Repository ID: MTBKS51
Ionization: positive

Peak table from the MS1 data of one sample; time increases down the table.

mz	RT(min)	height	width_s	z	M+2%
611.519	17.32	7.5e1	4	-	-
645.594	17.32	6.5e1	4	-	-
182.189	17.32	3.2e1	4	-	-
459.356	17.33	1.1e2	5	-	-
463.401	17.33	1.0e2	10	-	-
532.474	17.33	1.0e2	5	-	-
575.526	17.33	9.1e1	9	-	-
624.645	17.33	8.9e1	5	-	-
446.332	17.33	6.3e1	6	-	-
702.691	17.33	5.8e1	3	-	-
336.300	17.33	5.2e1	2	-	-
358.265	17.33	5.0e1	13	-	-
570.600	17.33	3.8e1	6	-	-
650.645	17.34	1.1e2	9	-	-
616.471	17.34	9.8e1	4	-	-
685.451	17.34	9.3e1	5	1	-
703.552	17.34	8.6e1	4	-	-
737.566	17.34	7.2e1	4	-	-
690.689	17.34	6.4e1	2	-	-
639.539	17.34	6.4e1	5	-	-
536.170	17.34	5.6e1	4	-	-
460.372	17.34	5.5e1	4	-	-
718.551	17.34	5.2e1	6	-	-
508.478	17.34	1.2e2	4	-	-
685.441	17.34	1.1e2	5	-	-
520.473	17.34	1.1e2	4	-	-
534.488	17.34	1.1e2	5	-	-
545.473	17.34	1.0e2	4	-	-
481.445	17.34	8.7e1	4	-	-
663.647	17.34	5.4e1	6	-	-
359.239	17.34	4.8e1	6	-	-
716.712	17.34	4.7e1	7	-	-
675.664	17.34	4.3e1	4	-	-
569.591	17.34	3.8e1	3	-	-
505.437	17.35	1.2e2	16	-	-
680.495	17.35	1.1e2	5	1	-
712.625	17.35	9.6e1	8	-	-
559.486	17.35	9.5e1	8	-	-
371.277	17.35	8.3e1	5	-	-
436.388	17.35	6.2e1	3	-	-
577.407	17.35	5.8e1	7	-	-
597.615	17.35	5.3e1	6	-	-
591.397	17.35	4.2e1	4	-	-
791.583	17.35	4.1e1	2	-	-
355.293	17.35	3.5e1	3	-	-
517.436	17.36	1.2e2	7	-	-
523.491	17.36	1.1e2	9	-	-
515.434	17.36	1.1e2	4	-	-
660.514	17.36	7.3e1	6	-	-
516.443	17.36	7.3e1	3	-	-
696.526	17.36	6.7e1	4	-	-
457.357	17.36	5.7e1	3	-	-
541.552	17.36	3.1e1	2	-	-
648.639	17.37	1.2e2	7	-	-
491.422	17.37	1.1e2	4	-	-
335.276	17.37	1.0e2	4	-	-
660.638	17.37	9.9e1	4	-	-
699.608	17.37	8.8e1	6	-	-
450.394	17.37	7.3e1	6	-	-
727.629	17.37	6.0e1	4	-	-
381.319	17.37	5.7e1	9	-	-
436.378	17.37	5.1e1	4	-	-
761.580	17.37	4.3e1	4	-	-
800.651	17.37	3.5e1	3	-	-
596.609	17.38	1.1e2	7	-	-
616.580	17.38	9.9e1	8	-	-
585.498	17.38	9.8e1	7	-	-
643.569	17.38	9.2e1	6	-	-
489.415	17.38	9.2e1	6	-	-
489.341	17.38	8.5e1	7	-	-
526.535	17.38	8.1e1	22	1	-
417.308	17.38	7.4e1	2	-	-
760.595	17.38	4.5e1	4	-	-
427.397	17.38	3.6e1	9	-	-
832.255	17.38	3.1e1	5	-	-
599.517	17.39	1.1e2	18	-	-
451.396	17.39	1.1e2	17	-	-
466.423	17.39	9.8e1	4	-	-
518.452	17.39	9.7e1	4	-	-
490.422	17.39	8.9e1	3	-	-
525.421	17.39	5.8e1	4	-	-
949.744	17.39	4.6e1	4	-	-
444.344	17.39	4.3e1	5	-	-
195.123	17.39	4.1e1	6	-	-
546.492	17.39	1.2e2	18	-	-
540.548	17.39	9.6e1	3	-	-
467.424	17.39	9.2e1	6	-	-
612.178	17.39	7.7e1	4	-	-
948.726	17.39	7.6e1	5	-	-
707.506	17.39	5.3e1	5	-	-
653.672	17.39	5.3e1	7	-	-
547.400	17.39	4.7e1	8	-	-
530.448	17.40	1.1e2	9	-	-
909.658	17.40	9.7e1	3	1	-
685.588	17.40	8.8e1	5	-	-
394.342	17.40	8.5e1	11	-	-
649.629	17.40	7.4e1	4	-	-
338.339	17.40	7.4e1	6	-	-
610.189	17.40	6.3e1	19	-	-
511.403	17.40	5.7e1	6	-	-
639.648	17.40	5.5e1	4	-	-
918.733	17.40	4.2e1	3	-	-
406.333	17.40	3.7e1	4	-	-
904.697	17.41	1.0e2	6	-	-
545.468	17.41	9.7e1	7	-	-
581.588	17.41	6.9e1	5	-	-
381.326	17.41	6.4e1	14	-	-
704.700	17.41	5.8e1	4	-	-
367.321	17.41	5.6e1	7	-	-
555.571	17.41	4.6e1	4	-	-
761.597	17.41	4.4e1	5	-	-
229.141	17.41	4.0e1	11	-	-
494.454	17.42	9.7e1	3	-	-
605.579	17.42	8.4e1	3	-	-
630.488	17.42	6.5e1	11	-	-
452.403	17.43	1.2e2	23	-	-
481.437	17.43	1.1e2	8	-	-
684.596	17.43	1.1e2	5	-	-
662.647	17.43	1.1e2	14	-	-
865.638	17.43	1.0e2	4	1	-
504.442	17.43	9.1e1	17	-	-
647.613	17.43	7.4e1	6	-	-
472.376	17.43	5.3e1	11	-	-
874.699	17.43	4.8e1	3	-	-
358.271	17.43	4.0e1	5	-	-
456.443	17.43	3.8e1	7	-	-
503.428	17.44	1.1e2	10	-	-
447.369	17.44	9.2e1	5	-	-
772.246	17.44	9.0e1	10	1	-
417.308	17.44	8.3e1	5	-	-
395.337	17.44	7.3e1	7	-	-
881.607	17.44	5.7e1	2	-	-
758.602	17.44	5.1e1	7	-	-
742.632	17.44	4.9e1	4	-	-
412.376	17.44	4.8e1	5	-	-
525.411	17.44	4.2e1	6	-	-
349.294	17.44	4.0e1	10	-	-
537.505	17.45	1.1e2	13	-	-
821.600	17.45	1.1e2	5	1	-
593.583	17.45	1.1e2	4	-	-
407.331	17.45	9.0e1	5	-	-
539.526	17.45	8.8e1	3	-	-
397.346	17.45	8.1e1	13	-	-
617.574	17.45	6.4e1	4	-	-
402.290	17.45	5.4e1	9	-	-
700.584	17.45	1.0e2	3	-	-
610.618	17.45	9.5e1	5	-	-
541.451	17.45	8.8e1	5	-	-
610.513	17.45	7.0e1	7	-	-
421.345	17.45	6.6e1	5	-	-
686.555	17.45	6.4e1	4	-	-
747.580	17.45	6.3e1	5	-	-
830.662	17.45	5.6e1	5	-	-
215.127	17.45	5.5e1	32	-	-
368.309	17.45	4.7e1	8	-	-
587.496	17.46	1.2e2	6	-	-
494.462	17.46	1.2e2	3	-	-
688.540	17.46	1.1e2	6	-	-
626.557	17.46	1.0e2	5	-	-
644.601	17.46	9.8e1	6	-	-
501.410	17.46	9.8e1	14	-	-
429.314	17.46	8.9e1	6	-	-
671.580	17.46	8.8e1	6	-	-
481.442	17.46	8.7e1	12	-	-
436.385	17.46	6.5e1	9	-	-
717.578	17.46	6.2e1	8	-	-
727.621	17.46	6.1e1	3	-	-
706.707	17.46	6.0e1	9	-	-
433.348	17.46	5.3e1	3	-	-
788.609	17.46	4.9e1	14	-	-
498.508	17.46	4.7e1	8	-	-
653.674	17.46	3.6e1	5	-	-
412.381	17.46	3.6e1	4	-	-
777.571	17.47	1.1e2	7	1	-
660.640	17.47	9.4e1	6	-	-
553.541	17.47	9.2e1	9	-	-
425.375	17.47	8.2e1	14	-	-
567.565	17.47	7.9e1	4	-	-
761.227	17.47	7.5e1	15	-	-
567.469	17.47	7.3e1	5	-	-
511.493	17.47	7.2e1	18	-	-
715.608	17.47	6.8e1	7	-	-
678.678	17.47	6.6e1	3	-	-
512.522	17.47	6.2e1	9	-	-
773.239	17.47	6.0e1	6	-	-
471.370	17.47	5.5e1	4	-	-
291.255	17.47	5.0e1	10	-	-
536.162	17.47	3.8e1	5	-	-
527.433	17.48	1.2e2	13	-	-
463.395	17.48	1.1e2	7	-	-
559.481	17.48	1.1e2	4	-	-
673.580	17.48	9.9e1	5	-	-
670.592	17.48	9.4e1	4	-	-
746.576	17.48	8.5e1	10	-	-
619.593	17.48	8.2e1	4	-	-
744.600	17.48	6.7e1	7	-	-
448.383	17.48	6.2e1	17	-	-
483.458	17.48	6.2e1	6	-	-
756.617	17.48	5.4e1	7	-	-
745.586	17.48	4.3e1	6	-	-
403.300	17.48	4.0e1	5	-	-
437.380	17.49	8.8e1	17	-	-
393.321	17.49	7.9e1	29	-	-
786.637	17.49	7.3e1	3	-	-
688.670	17.49	6.9e1	8	-	-
704.540	17.49	6.1e1	6	-	-
774.241	17.49	6.0e1	9	-	-
354.287	17.49	5.4e1	6	-	-
392.304	17.49	3.7e1	5	-	-
541.441	17.50	9.4e1	7	-	-
657.570	17.50	8.6e1	3	-	-
742.605	17.50	8.1e1	6	-	-
677.620	17.50	8.1e1	4	-	-
467.420	17.50	7.9e1	5	-	-
516.440	17.50	7.1e1	4	-	-
612.180	17.50	3.8e1	3	-	-
584.497	17.50	1.2e2	4	-	-
465.408	17.50	9.9e1	6	-	-
708.528	17.50	6.4e1	5	-	-
385.303	17.50	5.4e1	5	-	-
611.631	17.50	4.9e1	4	-	-
536.171	17.50	4.8e1	14	-	-
689.214	17.50	3.7e1	4	-	-
479.430	17.51	1.1e2	19	-	-
621.583	17.51	1.1e2	6	-	-
712.615	17.51	9.2e1	5	-	-
611.523	17.51	8.9e1	9	-	-
423.356	17.51	8.6e1	5	-	-
652.657	17.51	8.1e1	5	-	-
661.630	17.51	6.7e1	12	-	-
609.621	17.51	6.6e1	5	-	-
740.651	17.51	5.9e1	4	-	-
762.223	17.51	4.6e1	3	-	-
621.418	17.51	4.1e1	7	-	-
791.584	17.51	4.1e1	5	-	-
195.124	17.51	4.1e1	7	-	-
331.211	17.51	3.3e1	5	-	-
514.530	17.51	3.2e1	5	-	-
510.494	17.52	1.2e2	14	-	-
543.455	17.52	1.2e2	5	-	-
689.538	17.52	1.1e2	9	-	-
714.630	17.52	9.9e1	5	-	-
450.400	17.52	8.4e1	25	-	-
671.564	17.52	7.2e1	4	-	-
704.554	17.52	5.8e1	8	-	-
616.579	17.53	1.1e2	14	-	-
537.516	17.53	1.1e2	3	-	-
585.488	17.53	1.0e2	9	-	-
463.401	17.53	1.0e2	5	-	-
530.455	17.53	1.0e2	4	-	-
489.416	17.53	9.5e1	4	-	-
655.558	17.53	9.0e1	2	-	-
439.396	17.53	8.5e1	4	-	-
690.685	17.53	7.8e1	11	-	-
705.523	17.53	7.3e1	9	-	-
486.388	17.53	6.5e1	7	-	-
624.534	17.53	6.4e1	5	-	-
457.348	17.53	4.5e1	3	-	-
645.613	17.53	4.3e1	8	-	-
774.234	17.53	4.1e1	3	-	-
533.479	17.54	1.1e2	11	-	-
505.444	17.54	1.1e2	7	-	-
676.667	17.54	1.0e2	6	-	-
515.427	17.54	9.9e1	14	-	-
699.589	17.54	9.6e1	9	-	-
583.494	17.54	8.5e1	8	-	-
644.502	17.54	8.3e1	16	-	-
688.662	17.54	8.0e1	4	-	-
772.255	17.54	5.7e1	5	-	-
434.376	17.54	5.4e1	4	-	-
761.580	17.54	4.3e1	5	-	-
630.595	17.55	1.0e2	7	-	-
613.524	17.55	1.0e2	19	-	-
645.503	17.55	1.0e2	4	-	-
567.558	17.55	9.3e1	5	-	-
433.352	17.55	5.6e1	2	-	-
368.308	17.55	5.2e1	3	-	-
352.304	17.55	3.5e1	5	-	-
585.501	17.56	1.0e2	4	-	-
627.541	17.56	1.0e2	8	-	-
547.487	17.56	1.0e2	5	-	-
660.628	17.56	9.8e1	3	-	-
701.585	17.56	8.1e1	4	-	-
643.554	17.56	8.1e1	11	-	-
701.218	17.56	6.9e1	5	-	-
558.478	17.56	1.1e2	5	-	-
539.516	17.56	1.0e2	5	-	-
610.629	17.56	1.0e2	5	-	-
712.629	17.56	9.9e1	3	1	-
380.332	17.56	8.2e1	9	-	-
494.462	17.57	1.2e2	6	-	-
512.419	17.57	1.1e2	6	-	-
532.472	17.57	1.1e2	16	-	-
589.528	17.57	1.1e2	10	-	-
790.598	17.57	5.6e1	10	-	-
597.624	17.57	3.8e1	6	-	-
509.472	17.58	1.2e2	16	-	-
518.456	17.58	9.2e1	4	-	-
659.523	17.58	8.9e1	3	-	-
716.564	17.58	6.8e1	10	-	-
764.553	17.58	5.9e1	6	-	-
354.288	17.58	4.9e1	5	-	-
612.646	17.58	4.4e1	6	-	-
786.639	17.58	3.9e1	5	-	-
999.303	17.58	3.9e1	7	-	-
568.569	17.59	1.2e2	12	-	-
630.585	17.59	1.1e2	9	-	-
466.422	17.59	9.5e1	11	-	-
480.442	17.59	9.3e1	12	-	-
688.674	17.59	7.2e1	3	-	-
420.352	17.59	6.5e1	6	-	-
717.574	17.59	5.6e1	5	-	-
523.857	17.59	4.3e1	11	-	-
559.489	17.60	1.1e2	8	-	-
443.336	17.60	1.1e2	60	-	-
650.652	17.60	1.0e2	6	-	-
478.429	17.60	9.5e1	17	-	-
664.661	17.60	9.3e1	11	-	-
555.465	17.60	8.9e1	11	-	-
371.284	17.60	8.8e1	14	-	-
437.382	17.60	7.0e1	5	-	-
500.418	17.60	6.4e1	10	-	-
675.538	17.60	5.9e1	3	-	-
338.343	17.60	5.3e1	16	-	-
498.498	17.60	5.2e1	5	-	-
473.373	17.61	1.1e2	14	-	-
415.304	17.61	9.9e1	26	-	-
596.617	17.61	9.6e1	9	-	-
747.569	17.61	5.7e1	7	-	-
511.405	17.61	4.7e1	8	-	-
677.491	17.61	3.7e1	5	-	-
112.088	17.61	3.3e1	4	-	-
313.237	17.61	1.1e2	23	-	-
478.433	17.61	1.0e2	13	-	-
425.369	17.61	9.7e1	9	-	-
102.091	17.61	8.1e1	46	-	-
182.191	17.61	4.6e1	15	-	-
821.602	17.61	4.4e1	5	-	-
173.080	17.61	3.4e1	6	-	-
459.347	17.62	1.2e2	27	-	-
534.494	17.62	1.1e2	4	-	-
574.526	17.62	1.1e2	5	-	-
626.569	17.62	1.1e2	9	-	-
217.106	17.62	1.1e2	13	-	-
663.470	17.62	8.7e1	12	-	-
690.683	17.62	8.0e1	4	-	-
359.235	17.62	5.6e1	7	-	-
724.605	17.62	5.2e1	4	-	-
259.151	17.62	3.6e1	4	-	-
371.283	17.63	9.3e1	4	-	-
627.525	17.63	7.9e1	4	-	-
446.332	17.63	7.2e1	5	-	-
751.531	17.63	7.1e1	3	-	-
737.573	17.63	6.6e1	8	-	-
649.483	17.63	4.8e1	4	-	-
738.594	17.63	4.8e1	4	-	-
331.207	17.63	3.8e1	5	-	-
647.502	17.63	3.8e1	4	-	-
691.515	17.64	5.7e1	3	-	-
229.142	17.64	5.2e1	7	-	-
561.393	17.64	4.7e1	5	-	-
773.618	17.64	4.2e1	4	-	-
429.319	17.65	1.0e2	45	-	-
596.508	17.65	9.6e1	7	-	-
439.389	17.65	7.7e1	13	-	-
577.407	17.65	7.4e1	9	-	-
402.295	17.65	6.4e1	16	-	-
457.351	17.65	5.9e1	6	-	-
503.354	17.65	5.5e1	5	-	-
413.274	17.65	4.7e1	4	-	-
773.241	17.65	4.5e1	5	-	-
490.344	17.65	4.0e1	6	-	-
327.252	17.65	3.8e1	7	-	-
432.344	17.65	3.8e1	5	-	-
520.474	17.66	1.2e2	11	-	-
629.544	17.66	9.9e1	4	-	-
511.492	17.66	6.7e1	4	-	-
609.617	17.66	6.4e1	5	-	-
547.488	17.66	1.1e2	5	-	-
699.224	17.66	8.5e1	9	-	-
781.200	17.66	7.8e1	4	-	-
778.231	17.66	7.8e1	5	-	-
774.237	17.66	5.6e1	6	-	-
793.251	17.66	4.9e1	3	-	-
783.191	17.66	4.5e1	2	-	-
689.691	17.66	3.2e1	6	-	-
408.355	17.67	8.9e1	4	-	-
664.676	17.67	8.7e1	6	-	-
497.475	17.67	8.3e1	6	-	-
699.613	17.67	8.1e1	3	-	-
726.634	17.67	7.4e1	4	-	-
394.348	17.67	7.2e1	12	-	-
688.674	17.67	7.2e1	9	-	-
581.579	17.67	6.7e1	3	-	-
683.578	17.67	5.7e1	5	-	-
725.626	17.67	5.0e1	4	-	-
759.592	17.67	4.3e1	5	-	-
765.530	17.67	3.9e1	3	-	-
701.227	17.67	3.5e1	5	-	-
419.331	17.68	9.1e1	6	-	-
